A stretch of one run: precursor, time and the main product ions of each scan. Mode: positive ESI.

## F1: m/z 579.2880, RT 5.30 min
179.927:11 245.077:4 301.141:100 302.144:25 314.254:6 419.309:6 476.240:10 576.429:4

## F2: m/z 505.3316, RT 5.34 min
93.057:6 95.071:8 97.055:6 111.101:6 135.109:30 136.111:9 153.122:100 154.122:8 171.133:45 172.135:11

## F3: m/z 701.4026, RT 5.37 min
239.160:11 245.035:11 315.101:49 316.104:13 409.289:77 410.289:16 503.235:14 555.354:16 556.342:14 701.406:100

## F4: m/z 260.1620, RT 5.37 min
133.042:6 146.054:13 147.064:7 169.081:5 175.056:30 176.062:15 188.065:18 198.096:6 258.162:7 260.164:100

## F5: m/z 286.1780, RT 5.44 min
146.051:12 147.058:12 159.063:9 175.058:30 186.050:73 188.070:15 201.072:7 202.081:12 284.330:8 286.179:100

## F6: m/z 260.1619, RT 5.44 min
133.108:6 137.057:9 146.050:21 147.062:17 175.058:35 176.056:11 186.064:8 188.070:5 243.053:6 260.161:100

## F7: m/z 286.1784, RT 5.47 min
146.053:9 147.063:7 174.045:9 175.057:67 186.049:63 188.066:21 189.074:9 201.076:10 202.078:12 286.177:100

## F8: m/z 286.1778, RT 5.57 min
79.038:7 130.059:11 158.056:8 159.056:8 174.048:16 175.059:54 186.051:79 188.065:33 200.070:8 286.181:100

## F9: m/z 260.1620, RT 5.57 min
105.046:8 144.071:8 146.056:11 147.063:21 159.066:20 174.041:8 175.055:52 176.065:9 188.069:16 260.163:100

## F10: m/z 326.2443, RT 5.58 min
124.984:9 159.058:36 172.070:39 184.069:34 185.074:16 186.089:9 200.098:9 291.156:10 299.084:9 326.246:100

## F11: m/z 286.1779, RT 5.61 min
146.059:6 147.060:15 175.057:38 176.063:8 186.050:52 187.055:8 198.124:6 200.067:7 202.079:13 286.180:100

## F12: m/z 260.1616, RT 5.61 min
130.052:9 146.052:5 147.084:7 150.961:5 175.065:27 188.062:5 200.103:6 202.073:5 258.142:12 260.162:100

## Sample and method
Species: Pseudomonas aeruginosa
Instrument: microTOF LC
Study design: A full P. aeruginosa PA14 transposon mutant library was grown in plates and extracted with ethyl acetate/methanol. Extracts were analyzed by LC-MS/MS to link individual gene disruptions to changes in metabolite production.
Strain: PA14
Extract: ethyl acetate/methanol
Genotype: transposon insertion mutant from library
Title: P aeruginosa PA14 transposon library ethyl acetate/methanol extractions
